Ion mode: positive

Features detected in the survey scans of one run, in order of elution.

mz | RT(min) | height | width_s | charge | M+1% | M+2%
881.168 | 3.42 | 5.3e3 | 4 | - | - | -
932.765 | 3.42 | 5.2e3 | 3 | - | - | -
812.415 | 3.42 | 3.7e3 | 2 | 1 | 62 | -
203.063 | 3.43 | 1.4e4 | 3 | - | - | -
272.936 | 3.43 | 7.6e3 | 3 | - | - | -
388.192 | 3.43 | 7.5e3 | 2 | 2 | 48 | -
654.343 | 3.43 | 4.9e3 | 2 | - | - | -
654.144 | 3.43 | 4.7e3 | 3 | - | - | -
805.181 | 3.43 | 4.1e3 | 3 | - | - | -
218.977 | 3.43 | 3.8e3 | 3 | - | - | -
257.979 | 3.43 | 4.2e3 | 4 | - | - | -
808.396 | 3.44 | 7.2e3 | 2 | 1 | 41 | -
978.329 | 3.44 | 4.9e3 | 3 | - | - | -
707.953 | 3.45 | 8.2e3 | 1 | 3 | 105 | -
126.991 | 3.45 | 4.6e3 | 11 | - | - | -
904.410 | 3.46 | 4.6e3 | 2 | - | - | -
904.581 | 3.47 | 4.4e3 | 4 | - | - | -
474.355 | 3.47 | 1.7e4 | 2 | 1 | 29 | -
255.945 | 3.47 | 1.3e4 | 19 | - | - | -
775.357 | 3.47 | 1.0e4 | 2 | - | - | -
723.868 | 3.47 | 8.0e3 | 4 | - | - | -
775.791 | 3.47 | 3.9e3 | 2 | - | - | -
835.000 | 3.48 | 7.7e3 | 3 | - | - | -
835.153 | 3.48 | 7.2e3 | 3 | - | - | -
229.139 | 3.48 | 6.3e3 | 4 | - | - | -
304.247 | 3.48 | 8.8e3 | 2 | - | - | -
284.054 | 3.49 | 1.3e4 | 3 | - | - | -
229.143 | 3.49 | 6.6e3 | 4 | - | - | -
775.642 | 3.49 | 6.5e3 | 2 | - | - | -
359.105 | 3.49 | 3.8e3 | 2 | - | - | -
262.073 | 3.49 | 1.6e4 | 3 | - | - | -
516.341 | 3.49 | 3.9e3 | 1 | - | - | -
170.081 | 3.49 | 3.8e3 | 3 | - | - | -
255.010 | 3.49 | 3.7e3 | 34 | - | - | -
331.209 | 3.50 | 1.0e4 | 4 | - | - | -
241.981 | 3.52 | 3.0e4 | 2 | - | - | -
198.940 | 3.52 | 1.8e4 | 2 | - | - | -
231.907 | 3.52 | 1.1e4 | 53 | - | - | -
316.050 | 3.52 | 1.1e4 | 2 | - | - | -
101.950 | 3.52 | 8.8e3 | 83 | - | - | -
280.096 | 3.52 | 8.6e3 | 2 | - | - | -
151.034 | 3.52 | 8.5e3 | 31 | - | - | -
188.917 | 3.52 | 7.9e3 | 1 | - | - | -
273.954 | 3.52 | 7.1e3 | 17 | - | - | -
167.549 | 3.52 | 4.5e3 | 26 | - | - | -
827.852 | 3.53 | 8.3e3 | 4 | - | - | -
690.379 | 3.53 | 5.0e3 | 2 | - | - | -
257.979 | 3.53 | 4.2e3 | 2 | - | - | -
690.046 | 3.53 | 1.0e4 | 3 | - | - | -
689.879 | 3.53 | 8.3e3 | 4 | 3 | 104 | -
828.052 | 3.53 | 6.7e3 | 5 | - | - | -
171.150 | 3.54 | 3.0e4 | 2 | 1 | 10 | -
725.031 | 3.55 | 5.0e3 | 3 | - | - | -
543.774 | 3.55 | 4.0e3 | 2 | 2 | 76 | -
719.706 | 3.55 | 3.7e3 | 3 | - | - | -
544.025 | 3.55 | 4.1e3 | 2 | - | - | -
920.492 | 3.56 | 5.5e3 | 2 | 2 | 107 | -
678.774 | 3.56 | 3.7e3 | 2 | - | - | -
648.766 | 3.56 | 5.8e3 | 2 | 2 | 79 | -
613.996 | 3.56 | 5.4e3 | 3 | 3 | 105 | -
626.645 | 3.56 | 4.7e3 | 2 | 3 | 97 | -
635.979 | 3.56 | 4.5e3 | 3 | 3 | 98 | -
703.573 | 3.58 | 4.1e3 | 20 | - | - | -
476.908 | 3.60 | 2.0e4 | 2 | 3 | 70 | -
706.870 | 3.60 | 1.5e4 | 2 | 2 | 84 | -
714.854 | 3.60 | 1.4e4 | 2 | 2 | 69 | -
613.341 | 3.60 | 1.0e4 | 2 | 2 | 66 | -
725.842 | 3.60 | 4.3e3 | 2 | - | - | -
489.558 | 3.60 | 4.2e3 | 1 | 3 | 69 | -
733.824 | 3.60 | 3.9e3 | 2 | 2 | 79 | -
584.817 | 3.60 | 3.7e3 | 2 | - | - | -
236.168 | 3.61 | 5.2e3 | 1 | - | - | -
61.008 | 3.61 | 5.0e3 | 94 | - | - | -
723.501 | 3.61 | 4.9e3 | 3 | - | - | -
771.914 | 3.61 | 4.9e3 | 3 | - | - | -
904.390 | 3.61 | 4.7e3 | 2 | - | - | -
885.160 | 3.61 | 4.4e3 | 2 | - | - | -
904.634 | 3.61 | 4.4e3 | 3 | - | - | -
894.897 | 3.61 | 1.4e4 | 2 | - | - | -
894.648 | 3.61 | 1.2e4 | 2 | 2 | 77 | -
895.395 | 3.61 | 6.5e3 | 2 | - | - | -
726.564 | 3.61 | 5.8e3 | 3 | 3 | 85 | -
584.566 | 3.61 | 5.7e3 | 2 | - | - | -
825.440 | 3.61 | 5.4e3 | 2 | - | - | -
726.731 | 3.61 | 5.3e3 | 3 | - | - | -
723.518 | 3.61 | 4.4e3 | 3 | - | - | -
771.897 | 3.61 | 4.2e3 | 3 | 1 | 73 | -
778.758 | 3.61 | 4.1e3 | 2 | 3 | 110 | -
726.399 | 3.62 | 5.0e3 | 2 | 3 | 115 | -
218.977 | 3.62 | 4.0e3 | 8 | - | - | -
149.060 | 3.62 | 1.6e4 | 2 | - | - | -
199.130 | 3.62 | 6.2e3 | 1 | - | - | -
430.546 | 3.62 | 5.7e3 | 1 | - | - | -
295.048 | 3.62 | 5.2e3 | 2 | - | - | -
217.104 | 3.62 | 4.1e3 | 2 | - | - | -
861.425 | 3.63 | 1.6e4 | 3 | 3 | 149 | -
525.052 | 3.63 | 8.9e3 | 2 | - | - | -
525.249 | 3.63 | 7.1e3 | 2 | - | - | -
874.409 | 3.63 | 4.2e3 | 2 | - | - | -
936.295 | 3.63 | 3.7e3 | 2 | - | - | -
656.060 | 3.63 | 9.8e3 | 3 | 2 | 41 | -
656.311 | 3.63 | 8.2e3 | 3 | - | - | -
524.852 | 3.63 | 6.7e3 | 2 | - | - | -
312.151 | 3.63 | 5.7e3 | 2 | - | - | -
780.425 | 3.63 | 3.7e3 | 2 | 3 | 87 | -
236.999 | 3.64 | 6.0e3 | 19 | - | - | -
736.394 | 3.64 | 5.1e3 | 3 | - | - | -
126.991 | 3.64 | 4.7e3 | 19 | - | - | -
234.206 | 3.65 | 3.7e3 | 2 | - | - | -
331.207 | 3.66 | 5.4e3 | 2 | - | - | -
272.933 | 3.67 | 7.8e3 | 10 | - | - | -
798.936 | 3.67 | 7.8e3 | 3 | 3 | 111 | -
532.268 | 3.67 | 7.5e3 | 3 | 2 | 86 | -
958.920 | 3.67 | 5.2e3 | 3 | - | - | -
711.354 | 3.67 | 4.5e3 | 5 | 3 | 100 | -
696.701 | 3.68 | 1.7e4 | 3 | 3 | 127 | -
718.680 | 3.68 | 1.0e4 | 3 | 3 | 131 | -
532.516 | 3.68 | 9.4e3 | 3 | - | - | -
799.096 | 3.68 | 9.3e3 | 3 | 3 | 75 | -
709.347 | 3.68 | 9.3e3 | 3 | 3 | 124 | -
884.687 | 3.68 | 6.6e3 | 3 | - | - | -
704.028 | 3.68 | 5.6e3 | 2 | 3 | 137 | -
737.236 | 3.68 | 5.5e3 | 2 | 3 | 107 | -
885.077 | 3.68 | 5.2e3 | 2 | - | - | -
884.873 | 3.68 | 5.0e3 | 3 | - | - | -
717.010 | 3.68 | 4.1e3 | 2 | - | - | -
958.716 | 3.68 | 3.8e3 | 3 | - | - | -
719.679 | 3.69 | 4.2e3 | 2 | - | - | -
257.975 | 3.70 | 4.1e3 | 7 | - | - | -
782.574 | 3.72 | 4.7e3 | 4 | - | - | -
257.979 | 3.73 | 4.0e3 | 2 | - | - | -
279.092 | 3.74 | 8.6e3 | 11 | - | - | -
124.087 | 3.74 | 5.3e3 | 67 | - | - | -
236.999 | 3.74 | 5.3e3 | 13 | - | - | -
272.933 | 3.74 | 7.8e3 | 3 | - | - | -
337.226 | 3.74 | 6.3e3 | 2 | - | - | -
272.936 | 3.75 | 7.4e3 | 13 | - | - | -
147.039 | 3.76 | 3.7e3 | 3 | - | - | -
237.002 | 3.76 | 4.9e3 | 2 | - | - | -
761.912 | 3.77 | 8.6e3 | 3 | - | - | -
914.299 | 3.77 | 5.4e3 | 3 | - | - | -
761.744 | 3.78 | 8.5e3 | 2 | 3 | 70 | -
914.090 | 3.78 | 6.6e3 | 2 | - | - | -
762.241 | 3.78 | 5.0e3 | 3 | - | - | -
401.117 | 3.79 | 4.2e3 | 2 | - | - | -
818.725 | 3.81 | 6.1e3 | 2 | - | - | -
204.174 | 3.82 | 4.8e3 | 2 | - | - | -
780.544 | 3.82 | 5.9e3 | 12 | 1 | 70 | -
398.760 | 3.82 | 4.7e3 | 17 | - | - | -
871.977 | 3.83 | 4.2e3 | 2 | - | - | -
315.176 | 3.83 | 3.9e3 | 3 | - | - | -
785.397 | 3.85 | 4.1e3 | 2 | - | - | -
761.584 | 3.85 | 3.6e3 | 3 | - | - | -
361.201 | 3.86 | 5.7e3 | 2 | - | - | -
785.587 | 3.86 | 3.8e3 | 3 | - | - | -
317.211 | 3.87 | 5.0e3 | 3 | - | - | -
393.224 | 3.87 | 1.7e4 | 3 | 1 | 21 | -
353.234 | 3.87 | 9.1e3 | 3 | - | - | -
806.568 | 3.88 | 5.0e3 | 7 | - | - | -
780.550 | 3.89 | 8.0e3 | 4 | - | - | -
784.587 | 3.89 | 7.0e3 | 3 | - | - | -
237.002 | 3.90 | 4.6e3 | 5 | - | - | -
822.425 | 3.90 | 4.4e3 | 2 | 3 | 107 | -
786.597 | 3.91 | 7.0e3 | 4 | - | - | -
759.567 | 3.91 | 6.1e3 | 20 | - | - | -
428.316 | 3.92 | 1.2e4 | 2 | - | - | -
272.933 | 3.92 | 5.8e3 | 5 | - | - | -
838.622 | 3.92 | 5.0e3 | 3 | - | - | -
398.765 | 3.93 | 4.3e3 | 3 | - | - | -
784.571 | 3.94 | 6.7e3 | 3 | - | - | -
942.101 | 3.94 | 9.5e3 | 4 | - | - | -
942.231 | 3.94 | 7.1e3 | 2 | 3 | 109 | -
780.549 | 3.95 | 7.6e3 | 7 | 1 | 71 | -
761.588 | 3.95 | 5.1e3 | 4 | - | - | -
950.169 | 3.96 | 6.6e3 | 4 | - | - | -
843.500 | 3.96 | 6.2e3 | 3 | - | - | -
739.854 | 3.97 | 6.1e3 | 2 | - | - | -
758.566 | 3.97 | 1.6e4 | 24 | - | - | -
757.660 | 3.97 | 1.0e4 | 3 | - | - | -
799.320 | 3.97 | 8.3e3 | 3 | - | - | -
782.565 | 3.97 | 8.2e3 | 5 | - | - | -
689.559 | 3.97 | 4.6e3 | 3 | - | - | -
850.277 | 3.97 | 4.0e3 | 2 | - | - | -
658.703 | 3.98 | 2.2e4 | 4 | - | - | -
946.314 | 3.98 | 2.0e4 | 3 | - | - | -
891.116 | 3.98 | 1.1e4 | 3 | - | - | -
797.474 | 3.98 | 9.7e3 | 3 | - | - | -
721.437 | 3.98 | 3.1e4 | 2 | - | - | -
740.087 | 3.98 | 5.2e3 | 3 | - | - | -
236.999 | 3.98 | 5.1e3 | 4 | - | - | -
942.370 | 3.99 | 5.7e3 | 3 | - | - | -
832.587 | 4.01 | 8.6e3 | 4 | - | - | -
393.221 | 4.01 | 6.6e3 | 2 | - | - | -
836.183 | 4.03 | 2.1e4 | 4 | - | - | -
832.720 | 4.03 | 9.4e3 | 5 | - | - | -
690.935 | 4.03 | 1.4e4 | 3 | - | - | -
794.526 | 4.03 | 1.3e4 | 3 | - | - | -
723.245 | 4.04 | 8.2e3 | 3 | - | - | -
272.933 | 4.04 | 5.4e3 | 2 | - | - | -
782.563 | 4.04 | 5.2e3 | 2 | - | - | -
786.591 | 4.04 | 4.1e3 | 3 | - | - | -
739.976 | 4.04 | 3.7e3 | 2 | - | - | -
414.338 | 4.05 | 7.5e3 | 2 | - | - | -
586.361 | 4.05 | 5.6e3 | 2 | - | - | -
577.557 | 4.05 | 4.4e3 | 1 | - | - | -
726.959 | 4.05 | 4.0e3 | 3 | - | - | -
595.171 | 4.06 | 6.8e3 | 2 | - | - | -
594.177 | 4.06 | 5.5e3 | 2 | - | - | -
946.746 | 4.06 | 4.0e3 | 4 | - | - | -
603.974 | 4.06 | 6.8e3 | 2 | - | - | -
602.982 | 4.06 | 5.6e3 | 1 | - | - | -
594.969 | 4.06 | 4.7e3 | 1 | - | - | -
784.591 | 4.07 | 5.7e3 | 2 | - | - | -
611.788 | 4.07 | 7.4e3 | 1 | - | - | -
611.990 | 4.07 | 6.7e3 | 1 | - | - | -
612.575 | 4.07 | 6.2e3 | 2 | - | - | -
881.641 | 4.07 | 5.5e3 | 2 | - | - | -
603.774 | 4.07 | 5.1e3 | 1 | - | - | -
621.585 | 4.08 | 9.9e3 | 2 | - | - | -
612.778 | 4.08 | 7.5e3 | 2 | - | - | -
620.595 | 4.08 | 7.2e3 | 2 | - | - | -
946.372 | 4.08 | 6.8e3 | 3 | - | - | -
272.936 | 4.08 | 5.3e3 | 2 | - | - | -
934.693 | 4.08 | 4.5e3 | 2 | - | - | -
631.385 | 4.08 | 8.6e3 | 2 | - | - | -
630.388 | 4.08 | 8.5e3 | 2 | - | - | -
806.562 | 4.08 | 7.2e3 | 1 | - | - | -
620.796 | 4.08 | 7.1e3 | 1 | - | - | -
629.597 | 4.08 | 6.4e3 | 2 | - | - | -
629.401 | 4.09 | 8.3e3 | 2 | - | - | -
630.593 | 4.09 | 7.8e3 | 2 | - | - | -
631.581 | 4.09 | 4.6e3 | 2 | - | - | -
639.395 | 4.09 | 7.4e3 | 2 | - | - | -
638.405 | 4.09 | 7.2e3 | 2 | - | - | -
648.003 | 4.10 | 1.0e4 | 2 | - | - | -
946.499 | 4.10 | 7.0e3 | 2 | - | - | -
647.009 | 4.10 | 6.8e3 | 2 | - | - | -
648.201 | 4.10 | 6.7e3 | 2 | - | - | -
366.139 | 4.10 | 5.1e3 | 15 | - | - | -
512.197 | 4.10 | 4.8e3 | 14 | - | - | -
640.194 | 4.10 | 4.7e3 | 2 | - | - | -
543.835 | 4.10 | 4.5e3 | 1 | - | - | -
946.690 | 4.10 | 4.2e3 | 2 | - | - | -
656.805 | 4.10 | 8.9e3 | 2 | - | - | -
550.344 | 4.10 | 7.2e3 | 1 | - | - | -
759.567 | 4.10 | 6.8e3 | 4 | - | - | -
236.999 | 4.10 | 5.0e3 | 6 | - | - | -
841.278 | 4.11 | 1.0e4 | 3 | - | - | -
665.611 | 4.11 | 1.0e4 | 2 | - | - | -
657.005 | 4.11 | 7.9e3 | 2 | - | - | -
665.809 | 4.11 | 7.1e3 | 2 | - | - | -
558.671 | 4.11 | 6.9e3 | 1 | - | - | -
656.017 | 4.11 | 6.8e3 | 1 | - | - | -
662.188 | 4.11 | 6.5e3 | 1 | - | - | -
665.020 | 4.11 | 4.0e3 | 2 | - | - | -
565.023 | 4.12 | 1.0e4 | 2 | - | - | -
664.620 | 4.12 | 8.4e3 | 2 | - | - | -
557.683 | 4.12 | 8.3e3 | 2 | - | - | -
658.574 | 4.12 | 7.8e3 | 2 | - | - | -
664.822 | 4.12 | 7.2e3 | 2 | - | - | -
565.845 | 4.12 | 7.1e3 | 2 | - | - | -
992.707 | 4.12 | 7.0e3 | 2 | - | - | -
557.849 | 4.12 | 6.2e3 | 2 | - | - | -
565.189 | 4.12 | 9.9e3 | 2 | - | - | -
674.414 | 4.12 | 8.2e3 | 2 | - | - | -
573.187 | 4.12 | 8.2e3 | 2 | - | - | -
760.580 | 4.12 | 8.0e3 | 2 | - | - | -
571.532 | 4.12 | 7.4e3 | 2 | - | - | -
673.427 | 4.12 | 7.1e3 | 2 | - | - | -
683.423 | 4.12 | 6.6e3 | 1 | - | - | -
674.215 | 4.12 | 6.1e3 | 2 | - | - | -
756.747 | 4.12 | 5.5e3 | 3 | - | - | -
784.571 | 4.12 | 4.6e3 | 3 | - | - | -
579.693 | 4.13 | 1.0e4 | 2 | - | - | -
296.115 | 4.13 | 7.8e3 | 2 | - | - | -
580.519 | 4.13 | 7.1e3 | 2 | - | - | -
572.691 | 4.13 | 6.4e3 | 1 | - | - | -
579.525 | 4.13 | 5.6e3 | 2 | - | - | -
683.018 | 4.13 | 4.8e3 | 2 | - | - | -
691.036 | 4.13 | 8.2e3 | 2 | - | - | -
692.029 | 4.13 | 6.6e3 | 2 | - | - | -
299.111 | 4.13 | 5.3e3 | 2 | - | - | -
177.955 | 4.13 | 3.8e3 | 5 | - | - | -
255.010 | 4.13 | 3.7e3 | 8 | - | - | -
587.198 | 4.14 | 1.1e4 | 2 | - | - | -
587.032 | 4.14 | 9.9e3 | 2 | - | - | -
595.197 | 4.14 | 8.2e3 | 2 | - | - | -
587.858 | 4.14 | 6.9e3 | 1 | - | - | -
700.831 | 4.14 | 6.5e3 | 2 | - | - | -
594.372 | 4.14 | 9.7e3 | 2 | 3 | 70 | -
595.369 | 4.14 | 5.8e3 | 1 | - | - | -
586.865 | 4.14 | 5.8e3 | 2 | - | - | -
700.042 | 4.14 | 4.9e3 | 1 | - | - | -
601.706 | 4.15 | 1.0e4 | 3 | - | - | -
279.096 | 4.15 | 8.3e3 | 2 | - | - | -
601.875 | 4.15 | 8.3e3 | 2 | 2 | 58 | -
602.700 | 4.15 | 7.1e3 | 1 | - | - | -
601.053 | 4.15 | 6.6e3 | 1 | - | - | -
709.843 | 4.15 | 5.8e3 | 2 | - | - | -
600.883 | 4.15 | 5.4e3 | 2 | - | - | -
727.458 | 4.15 | 4.5e3 | 2 | - | - | -
988.762 | 4.15 | 1.0e4 | 2 | - | - | -
609.046 | 4.15 | 9.2e3 | 2 | - | - | -
609.215 | 4.15 | 8.8e3 | 2 | - | - | -
602.532 | 4.15 | 6.5e3 | 2 | - | - | -
608.557 | 4.15 | 5.2e3 | 1 | - | - | -
609.707 | 4.15 | 5.1e3 | 1 | - | - | -
237.002 | 4.15 | 4.9e3 | 4 | - | - | -
617.376 | 4.16 | 6.5e3 | 1 | - | - | -
758.587 | 4.16 | 6.5e3 | 4 | - | - | -
933.827 | 4.16 | 5.5e3 | 3 | - | - | -
608.386 | 4.16 | 5.5e3 | 2 | - | - | -
992.590 | 4.16 | 5.3e3 | 3 | - | - | -
623.719 | 4.16 | 7.9e3 | 2 | - | - | -
623.063 | 4.16 | 6.2e3 | 2 | - | - | -
788.626 | 4.16 | 6.2e3 | 3 | - | - | -
616.218 | 4.16 | 5.4e3 | 2 | 2 | 105 | -
624.711 | 4.16 | 5.0e3 | 1 | - | - | -
630.226 | 4.16 | 4.4e3 | 2 | - | - | -
621.214 | 4.16 | 4.0e3 | 5 | - | - | -
623.888 | 4.17 | 6.5e3 | 2 | - | - | -
631.223 | 4.17 | 6.2e3 | 2 | - | - | -
375.233 | 4.17 | 4.6e3 | 2 | - | - | -
393.224 | 4.20 | 1.1e4 | 4 | - | - | -
279.092 | 4.20 | 8.4e3 | 10 | - | - | -
757.253 | 4.20 | 6.4e3 | 2 | - | - | -
357.137 | 4.21 | 4.2e3 | 3 | - | - | -
758.562 | 4.23 | 6.7e3 | 5 | - | - | -
992.648 | 4.23 | 4.3e3 | 4 | - | - | -
948.765 | 4.23 | 4.4e3 | 2 | - | - | -
934.268 | 4.24 | 4.4e3 | 2 | - | - | -
236.999 | 4.25 | 4.8e3 | 7 | - | - | -
890.763 | 4.25 | 4.4e3 | 3 | - | - | -
760.590 | 4.26 | 4.6e3 | 5 | - | - | -
929.128 | 4.27 | 1.3e4 | 5 | - | - | -
929.401 | 4.27 | 1.0e4 | 2 | - | - | -
290.074 | 4.27 | 7.9e3 | 4 | - | - | -
479.143 | 4.28 | 2.5e4 | 3 | 1 | 21 | 101
237.002 | 4.28 | 4.9e3 | 4 | - | - | -
439.162 | 4.28 | 4.7e3 | 3 | - | - | -
786.573 | 4.28 | 5.0e3 | 2 | - | - | -
292.073 | 4.28 | 3.7e3 | 3 | - | - | -
851.951 | 4.29 | 7.3e3 | 3 | - | - | -
786.270 | 4.29 | 8.7e3 | 2 | - | - | -
202.216 | 4.29 | 7.6e3 | 2 | - | - | -
398.341 | 4.29 | 5.1e3 | 2 | - | - | -
353.230 | 4.31 | 1.4e4 | 3 | - | - | -
756.550 | 4.31 | 4.0e3 | 2 | - | - | -
262.113 | 4.32 | 4.6e3 | 2 | - | - | -
377.229 | 4.34 | 6.9e3 | 2 | - | - | -
199.183 | 4.35 | 1.2e4 | 3 | - | - | -
890.654 | 4.37 | 4.2e3 | 3 | - | - | -
237.002 | 4.37 | 5.4e3 | 6 | - | - | -
841.216 | 4.38 | 3.7e3 | 2 | - | - | -
141.958 | 4.40 | 4.5e3 | 28 | - | - | -
216.101 | 4.41 | 4.7e3 | 3 | - | - | -
181.086 | 4.43 | 1.2e4 | 3 | - | - | -
375.213 | 4.43 | 6.0e3 | 2 | - | - | -
758.569 | 4.43 | 5.3e3 | 15 | - | - | -
210.185 | 4.43 | 4.0e3 | 2 | - | - | -
760.575 | 4.45 | 4.1e3 | 3 | - | - | -
657.237 | 4.47 | 4.5e3 | 3 | - | - | -
272.936 | 4.48 | 6.5e3 | 11 | - | - | -
657.231 | 4.48 | 4.9e3 | 11 | - | - | -
177.951 | 4.50 | 4.5e3 | 12 | - | - | -
188.919 | 4.51 | 1.5e4 | 1 | - | - | -
316.055 | 4.51 | 1.5e4 | 1 | - | - | -
231.907 | 4.51 | 9.3e3 | 27 | - | - | -
229.143 | 4.51 | 4.9e3 | 2 | - | - | -
627.533 | 4.52 | 4.4e3 | 21 | - | - | -
90.526 | 4.52 | 4.2e3 | 20 | - | - | -
177.955 | 4.54 | 4.5e3 | 3 | - | - | -
758.568 | 4.54 | 4.3e3 | 8 | - | - | -
181.122 | 4.54 | 4.1e3 | 3 | - | - | -
557.220 | 4.56 | 1.7e4 | 2 | 1 | 24 | -
760.591 | 4.56 | 3.6e3 | 4 | - | - | -
605.551 | 4.58 | 3.8e3 | 21 | - | - | -
261.110 | 4.58 | 3.7e3 | 3 | - | - | -
287.173 | 4.60 | 7.2e3 | 2 | - | - | -
231.904 | 4.60 | 6.4e3 | 3 | - | - | -
272.933 | 4.62 | 7.7e3 | 9 | - | - | -
367.136 | 4.62 | 5.9e3 | 3 | - | - | -
250.177 | 4.65 | 1.8e4 | 7 | 1 | 14 | -
126.996 | 4.65 | 4.2e3 | 5 | - | - | -
605.546 | 4.66 | 4.0e3 | 4 | - | - | -
301.074 | 4.67 | 4.7e3 | 20 | - | - | -
115.962 | 4.67 | 4.2e3 | 25 | - | - | -
272.936 | 4.67 | 7.6e3 | 3 | - | - | -
236.999 | 4.67 | 5.5e3 | 6 | - | - | -
255.942 | 4.68 | 1.0e4 | 4 | - | - | -
271.188 | 4.70 | 1.1e4 | 3 | - | - | -
272.933 | 4.71 | 7.7e3 | 3 | - | - | -
177.951 | 4.71 | 5.0e3 | 12 | - | - | -
247.176 | 4.71 | 4.7e3 | 2 | - | - | -
237.002 | 4.72 | 5.6e3 | 2 | - | - | -
467.467 | 4.73 | 3.7e3 | 3 | - | - | -
292.153 | 4.73 | 1.8e4 | 2 | 1 | 16 | -
126.992 | 4.73 | 4.9e3 | 3 | - | - | -
758.576 | 4.73 | 3.9e3 | 3 | - | - | -
176.554 | 4.74 | 3.9e3 | 37 | - | - | -
